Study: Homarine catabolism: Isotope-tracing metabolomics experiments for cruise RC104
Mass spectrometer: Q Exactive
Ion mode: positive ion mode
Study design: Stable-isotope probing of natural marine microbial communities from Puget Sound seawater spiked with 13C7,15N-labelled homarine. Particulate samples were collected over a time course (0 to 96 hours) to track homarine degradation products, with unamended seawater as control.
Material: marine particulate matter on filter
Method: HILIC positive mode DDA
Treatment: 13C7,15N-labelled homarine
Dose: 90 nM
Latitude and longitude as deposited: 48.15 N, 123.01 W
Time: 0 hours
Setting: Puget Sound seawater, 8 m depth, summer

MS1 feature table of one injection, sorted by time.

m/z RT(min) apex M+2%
323.1892 1.72 1.5e4 -
200.1644 1.72 1.5e4 -
252.0145 1.72 1.4e4 -
380.1911 1.72 1.4e4 -
330.2270 1.72 1.3e4 -
305.1591 1.72 1.1e4 -
177.1273 1.72 9.6e3 -
292.1751 1.74 3.9e4 -
183.1015 1.74 3.6e4 -
308.1700 1.74 3.0e4 -
321.1541 1.74 2.7e4 -
261.1330 1.74 2.4e4 -
426.2330 1.74 2.3e4 -
372.2224 1.74 2.3e4 -
226.1646 1.74 1.9e4 -
214.1800 1.74 1.5e4 -
283.1901 1.74 1.1e4 -
201.1121 1.74 1.0e4 -
217.1546 1.74 9.4e3 -
209.1382 1.77 3.5e4 -
370.2584 1.77 2.8e4 -
398.2017 1.77 2.0e4 -
135.0804 1.77 1.3e4 -
267.1588 1.77 1.3e4 -
221.1696 1.77 1.2e4 -
133.1012 1.77 1.2e4 -
420.2223 1.77 1.2e4 -
94.5472 1.77 9.3e3 -
191.1066 1.77 8.4e3 -
109.1014 1.79 4.6e4 -
328.1962 1.79 3.8e4 -
210.1699 1.79 3.6e4 -
366.1755 1.79 2.3e4 -
246.2426 1.79 2.3e4 -
181.0858 1.79 2.0e4 -
432.2800 1.79 1.9e4 -
169.1222 1.79 1.6e4 -
186.1487 1.79 1.5e4 -
229.1433 1.79 1.5e4 -
243.1225 1.79 1.4e4 -
274.2010 1.79 1.4e4 -
181.1222 1.79 1.2e4 -
73.0654 1.79 1.1e4 -
222.1334 1.79 1.1e4 -
213.1120 1.79 1.1e4 -
193.1587 1.79 9.9e3 -
193.1434 1.82 5.0e4 -
394.2068 1.82 4.0e4 -
91.0547 1.82 3.6e4 -
187.0964 1.82 3.1e4 -
326.1805 1.82 3.0e4 -
216.1956 1.82 2.8e4 -
398.2898 1.82 2.0e4 -
163.0752 1.82 2.0e4 -
101.0601 1.82 1.5e4 -
151.1117 1.82 1.4e4 -
250.1647 1.82 1.3e4 -
524.2336 1.82 1.2e4 -
251.1640 1.82 1.2e4 -
346.2220 1.82 1.2e4 -
204.1230 1.82 1.1e4 -
360.2012 1.82 9.4e3 -
354.1755 1.84 3.4e4 -
278.1595 1.84 2.9e4 -
207.0586 1.84 2.2e4 -
291.1435 1.84 1.6e4 -
342.2383 1.84 1.5e4 -
276.1805 1.84 1.4e4 -
165.1120 1.84 1.4e4 -
149.1172 1.84 1.3e4 -
532.2961 1.84 1.3e4 -
476.3068 1.84 1.3e4 -
320.2064 1.84 1.2e4 -
424.2173 1.84 1.2e4 -
428.2124 1.84 1.1e4 -
388.2537 1.87 5.0e4 -
117.0548 1.87 4.8e4 -
97.0652 1.87 3.2e4 -
190.0320 1.87 2.8e4 -
227.1388 1.87 2.6e4 -
384.2488 1.87 2.4e4 -
342.2271 1.87 2.0e4 -
109.0651 1.87 1.9e4 -
279.1700 1.87 1.9e4 -
119.0857 1.87 1.8e4 -
352.2228 1.87 1.8e4 -
272.1853 1.87 1.7e4 -
340.2228 1.87 1.6e4 -
412.2174 1.87 1.4e4 -
348.2741 1.87 1.4e4 -
454.2277 1.87 1.3e4 -
332.2064 1.87 1.3e4 -
142.0974 1.87 1.3e4 -
382.2068 1.87 1.2e4 -
312.2012 1.87 1.2e4 -
248.1490 1.87 1.2e4 -
400.2327 1.87 1.1e4 -
354.2118 1.87 1.0e4 -
151.0753 1.87 9.9e3 -
327.2010 1.89 3.0e4 -
